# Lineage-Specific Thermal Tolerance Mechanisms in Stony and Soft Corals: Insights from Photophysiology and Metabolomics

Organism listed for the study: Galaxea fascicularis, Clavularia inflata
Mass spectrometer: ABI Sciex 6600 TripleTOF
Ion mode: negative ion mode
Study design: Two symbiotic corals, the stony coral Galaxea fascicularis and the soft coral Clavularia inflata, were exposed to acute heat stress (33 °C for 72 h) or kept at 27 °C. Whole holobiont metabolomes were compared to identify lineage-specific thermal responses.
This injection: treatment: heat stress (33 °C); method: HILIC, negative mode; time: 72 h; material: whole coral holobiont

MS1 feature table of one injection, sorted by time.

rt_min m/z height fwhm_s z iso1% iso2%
0.03 116.9286 2.9e4 25 - - -
0.17 250.1452 5.5e3 5 - - -
0.20 249.9743 3.0e4 23 - - -
0.21 485.1361 2.3e3 3 1 24 -
0.22 289.0860 8.3e3 3 - - -
0.29 409.1061 6.3e3 3 1 25 -
0.29 212.9444 2.3e3 13 - - -
0.31 343.0352 3.6e3 9 - - -
0.31 394.9800 3.2e3 12 1 34 -
0.31 258.9730 2.8e3 19 - - -
0.31 177.9704 2.5e3 18 - - -
0.31 374.8783 2.3e3 3 - - -
0.31 374.9906 5.9e3 5 1 16 -
0.31 361.0090 2.3e3 10 - - -
0.32 332.9802 2.5e3 11 - - -
0.35 213.0553 6.8e3 3 - - -
0.35 320.9875 2.7e3 8 - - -
0.36 359.0131 8.7e3 10 1 24 -
0.36 318.9912 7.3e3 9 - - -
0.36 219.9770 7.2e3 18 - - -
0.36 414.8892 5.6e3 4 - - -
0.36 334.9629 4.5e3 9 - - -
0.36 408.9290 4.4e3 3 - - -
0.36 390.9502 4.3e3 3 - - -
0.36 392.9462 4.2e3 3 - - -
0.36 412.8907 3.7e3 3 - - -
0.36 409.9272 3.5e3 3 - - -
0.36 301.0260 3.5e3 12 - - -
0.36 317.0029 3.4e3 9 1 24 -
0.36 372.9735 3.1e3 4 - - -
0.36 336.9526 3.1e3 12 - - -
0.36 319.9874 2.9e3 7 - - -
0.36 219.0049 2.9e3 14 - - -
0.36 376.9677 2.9e3 4 - - -
0.36 478.8595 2.9e3 2 - - -
0.36 437.9596 2.8e3 3 - - -
0.36 416.9685 2.8e3 12 - - -
0.36 316.9193 2.6e3 8 - - -
0.36 400.9927 2.5e3 6 - - -
0.36 401.9989 2.4e3 4 - - -
0.36 178.9728 2.4e3 18 - - -
0.36 256.9468 2.4e3 9 - - -
0.36 239.0608 2.4e3 16 - - -
0.37 282.0683 1.9e4 4 2 20 -
0.37 283.0678 1.7e4 4 2 20 -
0.37 373.9715 7.2e3 3 - - -
0.37 413.8896 5.9e3 3 - - -
0.37 391.9488 5.8e3 3 - - -
0.37 284.0668 3.7e3 3 - - -
0.37 220.9948 3.0e3 12 - - -
0.37 402.9985 2.7e3 3 - - -
0.37 379.0018 2.4e3 7 - - -
0.39 803.0677 1.4e4 3 1 49 -
0.39 682.0525 4.9e3 3 1 40 -
0.39 437.0407 4.0e3 3 - - -
0.40 679.0885 1.8e4 3 1 57 -
0.40 98.9487 8.5e3 3 - - -
0.40 726.0978 6.2e3 3 1 65 -
0.40 965.5108 6.0e3 4 1 57 73
0.40 235.0719 5.5e3 4 - - -
0.40 100.9454 2.7e3 3 - - -
0.41 603.4625 3.5e4 3 - - -
0.41 509.3275 2.9e4 3 1 30 -
0.41 601.4457 2.0e4 2 1 29 -
0.41 801.6253 1.8e4 3 1 40 -
0.41 148.9519 1.8e4 3 - - -
0.41 817.6194 1.8e4 2 1 45 57
0.41 773.5947 1.7e4 3 - - -
0.41 207.0688 1.7e4 3 - - -
0.41 632.3781 1.6e4 3 - - -
0.41 845.6478 9.8e3 3 - - -
0.41 889.6747 9.7e3 3 - - -
0.41 703.4764 8.3e3 4 - - -
0.41 648.3708 8.1e3 3 1 62 -
0.41 799.6067 5.9e3 3 1 47 -
0.41 987.4763 5.8e3 3 - - -
0.41 604.3490 5.1e3 3 - - -
0.41 225.0328 4.2e3 4 - - -
0.41 843.6331 4.1e3 3 - - -
0.41 182.9293 3.0e3 14 - - -
0.42 571.4001 2.8e4 3 1 36 -
0.42 1054.5205 2.7e4 10 - - -
0.42 615.4251 2.6e4 3 1 34 -
0.42 611.3940 2.2e4 3 - - -
0.42 587.3942 2.1e4 3 1 32 -
0.42 517.3536 1.9e4 3 - - -
0.42 861.6492 1.6e4 3 1 52 -
0.42 1056.5211 1.3e4 10 - - -
0.42 659.4518 1.3e4 3 1 34 -
0.42 675.4396 1.3e4 3 - - -
0.42 683.4520 1.2e4 3 1 52 24
0.42 559.4012 1.1e4 3 - - -
0.42 691.5106 1.1e4 3 - - -
0.42 543.3699 1.1e4 3 - - -
0.42 689.4129 1.1e4 3 1 52 -
0.42 459.2905 1.0e4 3 - - -
0.42 833.6287 9.3e3 3 1 44 -
0.42 569.3843 6.8e3 3 - - -
0.42 657.4320 6.1e3 3 - - -
0.42 545.6618 6.0e3 3 - - -
0.42 988.4785 6.0e3 3 - - -
0.42 1068.5333 5.7e3 3 1 74 67
0.42 693.4113 5.3e3 3 - - -
0.42 720.4301 4.3e3 3 - - -
0.42 906.6730 3.4e3 2 - - -
0.42 701.4595 3.4e3 3 - - -
0.43 321.2088 3.5e4 3 1 19 -
0.43 218.0451 6.7e3 4 - - -
0.43 378.1551 4.0e3 2 - - -
0.44 677.4642 3.1e4 4 - - -
0.44 197.9103 2.1e4 5 - - -
0.44 705.4966 1.8e4 3 1 43 -
0.44 337.2039 1.7e4 3 1 17 -
0.44 263.1315 1.4e4 4 - - -
0.44 279.1622 1.3e4 4 1 12 -
0.44 178.8797 8.7e3 6 - - -
0.44 346.1115 7.6e3 3 - - -
0.44 350.1249 6.9e3 3 - - -
0.44 887.6092 6.9e3 3 - - -
0.44 648.4657 6.8e3 4 - - -
0.44 692.4147 4.8e3 4 - - -
0.44 180.8776 4.5e3 6 - - -
0.44 727.4796 4.0e3 3 1 45 -
0.44 405.0816 3.5e3 3 - - -
0.44 702.4193 3.2e3 3 - - -
0.44 559.3318 3.1e3 3 - - -
0.45 465.3021 2.7e4 4 1 31 -
0.45 235.1000 2.3e4 4 - - -
0.45 655.4325 1.6e4 3 - - -
0.45 751.5350 1.5e4 3 1 39 17
0.45 643.4310 1.0e4 3 - - -
0.45 674.3872 9.0e3 4 1 51 42
0.45 859.5757 8.5e3 3 - - -
0.45 845.5601 8.1e3 3 1 43 -
0.45 280.9439 8.0e3 4 - - -
0.45 381.2304 7.4e3 4 - - -
0.45 669.4500 7.2e3 4 1 41 -
0.45 477.3022 6.9e3 3 - - -
0.45 491.3159 6.0e3 3 - - -
0.45 688.3984 6.0e3 3 - - -
0.45 749.5195 5.7e3 3 1 49 -
0.45 251.1309 5.1e3 4 - - -
0.45 325.1279 4.9e3 3 - - -
0.45 881.5564 4.8e3 3 - - -
0.45 264.3100 4.4e3 4 - - -
0.45 733.3565 4.0e3 4 - - -
0.45 553.2830 4.0e3 3 - - -
0.45 722.4926 3.8e3 3 - - -
0.45 646.4564 3.8e3 4 - - -
0.45 471.9414 2.7e3 3 - - -
0.45 463.2870 2.6e3 3 - - -
0.45 734.3690 2.5e3 3 - - -
0.46 627.4050 3.4e4 3 1 41 -
0.46 665.4227 3.1e4 4 - - -
0.46 641.4214 3.0e4 4 1 42 -
0.46 603.4081 2.8e4 4 1 40 -
0.46 479.2822 2.7e4 4 1 25 -
0.46 1055.5212 2.2e4 9 - - -
0.46 613.3912 2.2e4 4 1 36 -
0.46 237.1156 2.1e4 4 1 11 -
0.46 899.4310 1.6e4 4 1 39 -
0.46 625.3906 1.5e4 4 1 35 -
0.46 897.4170 1.3e4 3 1 37 -
0.46 157.9003 1.2e4 5 - - -
0.46 638.3954 1.1e4 3 - - -
0.46 247.1005 1.0e4 4 - - -
0.46 660.3699 1.0e4 3 - - -
0.46 871.4031 9.9e3 3 1 39 -
0.46 242.8546 9.0e3 4 - - -
0.46 307.1574 7.3e3 5 - - -
0.46 646.3555 6.9e3 3 - - -
0.46 487.1977 6.7e3 4 - - -
0.46 233.0850 6.2e3 4 - - -
0.46 664.3852 5.4e3 4 - - -
0.46 697.4749 5.4e3 3 - - -
0.46 831.5437 5.2e3 3 1 34 -
0.46 925.4459 4.8e3 3 1 32 -
0.46 895.4040 4.6e3 3 - - -
0.46 415.0386 4.5e3 3 - - -
0.46 867.5433 4.4e3 3 1 35 -
0.46 919.4001 4.4e3 3 - - -
0.46 650.3699 4.0e3 4 - - -
0.46 1159.8214 3.8e3 3 1 64 -
0.46 473.2793 3.3e3 3 - - -
0.46 245.0852 3.2e3 4 - - -
0.46 853.5256 2.8e3 3 - - -
0.46 971.4305 2.6e3 3 - - -
0.47 767.5325 1.3e4 3 1 45 -
0.47 537.3614 6.3e3 4 1 28 -
0.47 671.4103 4.2e3 6 - - -
0.47 795.5609 4.1e3 3 - - -
0.47 729.3012 3.8e3 3 - - -
0.47 425.2558 3.5e3 3 - - -
0.47 599.3732 3.5e3 3 - - -
0.47 743.3195 3.2e3 3 - - -
0.47 765.5155 3.2e3 3 - - -
0.47 705.3299 2.8e3 3 - - -
0.47 221.0840 2.6e3 3 - - -
0.47 563.5916 2.4e3 3 - - -
0.48 209.0845 2.9e4 5 1 7 -
